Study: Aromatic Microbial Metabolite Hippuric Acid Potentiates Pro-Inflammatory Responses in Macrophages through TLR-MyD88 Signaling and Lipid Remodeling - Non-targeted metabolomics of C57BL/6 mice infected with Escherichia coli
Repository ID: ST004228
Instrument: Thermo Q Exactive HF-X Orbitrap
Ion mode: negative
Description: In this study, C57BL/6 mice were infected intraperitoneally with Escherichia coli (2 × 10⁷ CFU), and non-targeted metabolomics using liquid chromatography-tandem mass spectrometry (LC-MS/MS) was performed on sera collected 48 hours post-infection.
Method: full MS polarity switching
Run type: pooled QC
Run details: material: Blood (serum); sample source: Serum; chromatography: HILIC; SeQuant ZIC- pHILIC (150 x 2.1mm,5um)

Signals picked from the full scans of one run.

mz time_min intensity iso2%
246.942 16.07 1.2e6 -
100.218 16.07 9.9e5 -
73.727 16.07 9.7e5 -
732.094 16.07 8.7e5 -
552.811 16.07 8.5e5 -
389.877 16.07 7.0e5 -
789.405 16.07 6.7e5 -
342.896 16.07 6.2e5 -
386.859 16.07 5.5e5 -
86.972 16.07 4.5e5 -
908.708 16.07 3.9e5 -
68.090 16.07 3.9e5 -
772.246 16.07 3.8e5 -
91.972 16.07 3.1e5 -
767.750 16.07 2.5e5 -
325.904 16.07 2.3e5 -
246.930 16.07 2.2e5 -
246.898 16.07 2.0e5 -
685.776 16.09 3.3e6 -
430.849 16.09 2.7e6 -
202.953 16.09 2.2e6 -
378.886 16.09 2.2e6 -
930.692 16.09 2.0e6 -
287.899 16.09 1.3e6 -
585.797 16.09 1.2e6 -
791.741 16.09 1.1e6 -
605.793 16.09 9.1e5 -
73.727 16.09 8.7e5 -
100.219 16.09 8.6e5 -
83.726 16.09 8.3e5 -
613.299 16.09 8.3e5 -
652.790 16.09 7.8e5 -
844.723 16.09 7.5e5 -
877.709 16.09 7.1e5 -
190.955 16.09 6.0e5 -
736.083 16.09 5.9e5 -
532.814 16.09 5.6e5 -
462.869 16.09 5.0e5 -
362.891 16.09 4.0e5 -
110.216 16.09 3.6e5 -
950.687 16.09 3.2e5 -
374.369 16.09 3.1e5 -
790.073 16.09 2.8e5 -
68.091 16.09 2.8e5 -
100.002 16.09 2.5e5 -
376.907 16.09 2.3e5 -
368.384 16.11 3.8e6 -
356.904 16.11 3.7e6 -
632.794 16.11 3.3e6 -
364.877 16.11 3.1e6 -
340.882 16.11 2.7e6 -
526.829 16.11 2.3e6 -
470.842 16.11 2.1e6 -
86.975 16.11 1.9e6 -
295.405 16.11 1.7e6 -
83.725 16.11 9.9e5 -
420.865 16.11 9.1e5 -
560.317 16.11 8.7e5 -
767.415 16.11 8.2e5 -
642.779 16.11 7.1e5 -
686.278 16.11 7.0e5 -
499.828 16.11 6.9e5 -
234.917 16.11 6.5e5 -
590.816 16.11 6.5e5 -
719.264 16.11 6.3e5 -
633.295 16.11 5.3e5 -
897.705 16.11 5.3e5 -
739.260 16.11 5.0e5 -
166.961 16.11 4.5e5 -
362.877 16.11 3.7e5 -
643.449 16.11 3.6e5 -
468.841 16.11 3.6e5 -
270.943 16.11 3.5e5 -
394.366 16.11 3.4e5 -
427.351 16.11 3.1e5 -
110.217 16.11 2.8e5 -
122.978 16.11 2.7e5 -
126.710 16.11 2.5e5 -
447.348 16.11 2.2e5 -
185.976 16.11 2.1e5 -
401.370 16.13 3.5e6 -
654.789 16.13 1.7e6 -
250.940 16.13 1.2e6 -
188.934 16.13 1.2e6 -
294.894 16.13 8.8e5 -
124.972 16.13 8.7e5 -
102.990 16.13 6.3e5 -
454.352 16.13 5.3e5 -
256.927 16.13 5.0e5 -
167.991 16.13 4.8e5 -
315.402 16.13 4.2e5 -
67.232 16.13 4.0e5 -
527.331 16.13 3.9e5 -
758.755 16.13 3.4e5 -
67.232 16.13 3.3e5 -
84.991 16.13 2.8e5 -
236.919 16.13 2.7e5 -
402.884 16.13 2.7e5 -
294.863 16.13 2.6e5 -
334.846 16.13 2.1e5 -
348.888 16.15 1.8e6 -
190.944 16.15 1.4e6 -
683.440 16.15 1.0e6 -
168.962 16.15 7.0e5 -
648.119 16.15 4.5e5 -
313.918 16.15 4.2e5 -
296.919 16.15 3.7e5 -
526.841 16.15 3.2e5 -
188.961 16.15 2.9e5 -
404.870 16.15 2.6e5 -
122.979 16.15 2.5e5 -
683.775 16.15 2.5e5 -
970.684 16.15 2.0e5 -
771.745 16.16 1.6e6 -
228.938 16.16 1.1e6 -
188.945 16.16 8.2e5 -
666.281 16.16 7.9e5 -
270.929 16.16 7.5e5 -
614.801 16.16 4.9e5 -
487.819 16.16 3.8e5 -
310.935 16.16 3.5e5 -
164.978 16.16 3.3e5 -
180.926 16.16 2.7e5 -
163.994 16.16 2.6e5 -
80.965 16.16 2.5e5 -
312.902 16.16 2.4e5 -
250.921 16.16 2.2e5 -
873.380 16.18 4.1e5 -
150.962 16.18 4.1e5 -
719.097 16.18 3.1e5 -
78.959 16.20 8.6e5 -
693.763 16.20 7.9e5 -
454.833 16.20 4.2e5 -
162.977 16.20 3.8e5 -
794.727 16.20 3.3e5 -
799.728 16.20 3.2e5 -
228.905 16.20 3.2e5 -
188.947 16.20 2.9e5 -
355.873 16.22 3.1e6 -
562.799 16.22 9.1e5 -
228.939 16.22 8.2e5 -
726.749 16.22 7.5e5 -
587.798 16.22 7.3e5 -
302.903 16.22 5.9e5 -
567.802 16.22 5.4e5 -
840.701 16.22 5.0e5 -
356.375 16.22 3.9e5 -
746.745 16.22 3.5e5 -
779.731 16.22 2.1e5 -
100.993 16.22 2.1e5 -
278.900 16.22 2.0e5 -
408.855 16.24 3.2e6 -
456.835 16.24 2.5e6 -
375.869 16.24 2.2e6 -
522.807 16.24 1.6e6 -
673.767 16.24 7.7e5 -
620.784 16.24 7.5e5 -
640.781 16.24 6.1e5 -
593.784 16.24 3.2e5 -
376.371 16.24 2.2e5 -
668.764 16.24 2.0e5 -
178.934 16.26 3.6e6 -
628.772 16.26 1.3e6 -
284.898 16.26 5.8e5 -
500.825 16.26 5.7e5 -
302.891 16.26 5.6e5 -
434.837 16.26 5.2e5 -
461.837 16.26 5.0e5 -
122.970 16.26 4.1e5 -
701.750 16.26 3.5e5 -
342.883 16.26 2.2e5 -
754.733 16.26 2.1e5 -
139.975 16.28 1.3e6 -
734.736 16.28 5.1e5 -
401.851 16.28 4.5e5 -
681.754 16.28 4.3e5 -
381.854 16.28 4.2e5 -
100.988 16.28 4.0e5 -
328.888 16.28 2.5e5 -
91.022 16.29 1.9e6 -
95.986 16.29 1.3e6 -
363.860 16.29 7.8e5 -
380.852 16.29 5.4e5 -
383.856 16.29 4.8e5 -
595.785 16.29 4.4e5 -
222.924 16.29 4.3e5 -
372.878 16.29 3.9e5 -
469.824 16.29 3.6e5 -
552.788 16.29 2.9e5 -
462.820 16.29 2.7e5 -
78.959 16.31 1.1e6 -
288.896 16.31 1.0e6 -
472.809 16.31 7.3e5 -
538.781 16.31 7.0e5 -
340.859 16.31 5.8e5 -
644.745 16.31 3.8e5 -
409.838 16.31 3.5e5 -
266.914 16.31 3.2e5 -
180.932 16.31 3.2e5 -
636.758 16.31 3.2e5 -
256.918 16.31 2.8e5 -
477.811 16.31 2.7e5 -
442.824 16.31 2.7e5 -
578.774 16.31 2.6e5 -
603.773 16.31 2.5e5 -
656.755 16.31 2.5e5 -
495.806 16.31 2.4e5 -
750.710 16.31 2.4e5 -
486.816 16.31 2.4e5 -
434.814 16.31 2.0e5 -
366.844 16.33 1.9e6 18
432.816 16.33 1.8e6 -
200.942 16.33 1.6e6 -
87.045 16.33 9.3e5 -
424.829 16.33 6.0e5 -
446.823 16.33 3.8e5 -
371.847 16.33 3.1e5 -
391.843 16.33 2.2e5 -
389.841 16.33 2.1e5 -
516.798 16.33 2.0e5 -
212.913 16.35 3.7e6 -
326.852 16.35 2.8e6 13
86.975 16.35 1.9e6 -
198.905 16.35 1.3e6 -
274.887 16.35 1.1e6 -
161.957 16.35 9.0e5 -
156.952 16.35 8.0e5 -
140.940 16.35 6.7e5 -
244.932 16.35 5.9e5 -
450.811 16.35 2.7e5 -
314.880 16.35 2.5e5 -
260.880 16.37 4.1e6 13
382.818 16.37 9.3e5 -
448.790 16.37 9.0e5 -
488.783 16.37 4.8e5 -
554.755 16.37 4.3e5 -
296.895 16.37 3.9e5 -
304.870 16.37 3.8e5 -
396.825 16.37 3.4e5 -
440.803 16.37 3.4e5 -
458.798 16.37 2.8e5 -
462.798 16.37 2.2e5 -
234.895 16.39 1.2e6 -
356.833 16.39 2.8e5 -
570.729 16.39 2.6e5 -
252.905 16.39 2.2e5 -
91.022 16.41 2.1e6 -
101.061 16.41 1.2e6 -
504.757 16.41 2.5e5 -
74.968 16.41 2.5e5 -
282.888 16.41 2.3e5 -
84.009 16.43 3.7e6 -
162.948 16.43 1.5e6 -
342.826 16.43 1.4e6 -
78.959 16.43 9.9e5 -
464.764 16.43 5.6e5 -
344.824 16.43 3.6e5 -
478.771 16.43 2.2e5 -
72.970 16.44 3.6e6 -
198.905 16.44 2.5e6 13
276.854 16.44 1.7e6 21
290.861 16.44 5.7e5 -
141.974 16.44 3.7e5 -
194.908 16.44 2.1e5 -
260.906 16.46 8.0e5 -
398.792 16.46 5.9e5 -
320.844 16.46 4.6e5 -
216.916 16.46 3.8e5 -
119.002 16.46 3.7e5 -
174.952 16.46 2.8e5 -
162.954 16.46 2.4e5 -
177.931 16.46 2.4e5 -
236.861 16.48 3.5e6 20
95.986 16.48 3.2e6 -
154.915 16.48 1.9e6 -
121.029 16.48 1.1e6 -
358.800 16.48 8.4e5 30
292.828 16.48 5.6e5 -
480.738 16.48 4.8e5 -
414.766 16.48 4.2e5 -
312.869 16.48 4.0e5 -
496.712 16.48 3.2e5 -
183.965 16.48 2.6e5 -
174.952 16.48 2.6e5 -
124.040 16.48 2.5e5 -
298.862 16.48 2.4e5 -
336.818 16.50 4.1e5 -
161.953 16.50 3.6e5 -
428.773 16.50 2.4e5 -
138.020 16.52 2.6e6 -
250.869 16.52 7.3e5 -
374.773 16.52 3.2e5 -
350.825 16.52 2.4e5 -
388.781 16.52 2.2e5 -
372.807 16.54 3.2e5 -
306.835 16.54 3.2e5 -
494.745 16.54 2.1e5 -
412.799 16.60 2.7e5 -
486.771 16.60 2.6e5 -
194.906 16.63 5.6e5 -
426.833 16.63 2.6e5 -
78.959 16.67 9.5e5 -
448.815 16.67 4.5e5 -
470.797 16.67 2.8e5 -
84.009 16.71 3.3e6 -
191.020 16.71 9.9e5 -
174.952 16.71 3.7e5 -
214.937 16.73 9.4e5 -
410.859 16.73 6.2e5 -
94.992 16.73 5.5e5 -
388.877 16.73 3.0e5 -
454.823 16.73 2.8e5 -
86.975 16.75 1.9e6 -
121.029 16.75 1.1e6 -
432.841 16.75 6.7e5 -
162.960 16.75 2.4e5 -
586.824 16.75 2.1e5 -
608.806 16.75 2.1e5 -
218.921 16.81 7.3e5 -
94.993 16.81 4.4e5 -
96.970 16.83 8.5e5 -
101.061 16.84 1.2e6 -
174.952 16.84 5.2e5 -
438.849 16.84 2.4e5 -
93.035 16.86 3.0e6 -
84.009 16.88 3.3e6 -
194.906 16.88 2.1e6 -
78.959 16.88 1.2e6 -
121.029 16.88 1.2e6 -
87.045 16.88 8.6e5 -
219.175 16.90 2.9e6 -
416.867 16.90 7.3e5 -
258.913 16.90 5.9e5 -
236.931 16.90 3.8e5 -
280.921 16.90 2.0e5 -
394.885 16.92 1.3e6 -
174.961 16.94 4.3e5 -
592.831 16.94 4.0e5 -
614.813 16.94 2.4e5 -
96.970 16.98 8.5e5 -
121.029 17.00 1.2e6 -
138.020 17.03 2.7e6 -
234.924 17.03 2.1e6 -
87.045 17.05 8.8e5 -
84.009 17.07 3.6e6 -
93.035 17.07 3.0e6 -
174.953 17.07 5.6e5 -
138.020 17.09 2.7e6 -
116.929 17.09 2.4e6 -
91.022 17.09 2.3e6 -
191.020 17.09 2.1e6 -
86.975 17.09 1.9e6 -
121.029 17.09 1.1e6 -
117.929 17.09 2.3e5 -
570.849 17.11 7.4e5 -
94.993 17.11 5.9e5 -
174.952 17.11 5.8e5 -
96.970 17.13 8.9e5 -
93.035 17.15 3.1e6 -
234.936 17.15 1.0e6 -
116.928 17.21 2.1e6 -
87.045 17.22 8.7e5 -
93.035 17.24 3.1e6 -
115.076 17.24 1.3e6 -
96.970 17.24 8.9e5 -
89.024 17.24 5.4e5 -
200.953 17.24 2.3e5 -
94.993 17.26 6.4e5 -
86.975 17.32 1.9e6 -
191.020 17.34 2.6e6 -
116.928 17.36 2.1e6 -
100.986 17.36 9.9e5 -
94.993 17.36 7.1e5 -
96.970 17.39 9.1e5 -
89.024 17.39 4.8e5 -
143.108 17.41 1.7e6 -
234.924 17.43 2.2e6 -
73.029 17.43 6.0e5 -
372.903 17.47 2.3e6 -
121.029 17.47 1.3e6 -
219.175 17.49 2.9e6 -
86.975 17.49 2.1e6 -
87.045 17.49 8.9e5 -
196.939 17.51 3.9e6 -
93.035 17.51 3.1e6 -
101.061 17.51 1.2e6 -
78.959 17.51 1.2e6 -
84.009 17.53 3.5e6 -
548.867 17.53 1.2e6 -
176.961 17.53 8.5e5 -
394.873 17.55 4.0e5 -
219.176 17.58 2.8e6 -
115.076 17.58 1.3e6 -
174.961 17.58 5.6e5 -
86.975 17.60 2.0e6 -
143.108 17.60 1.7e6 -
101.061 17.60 1.2e6 -
94.993 17.60 8.0e5 -
174.952 17.64 6.2e5 -
84.009 17.72 3.4e6 -
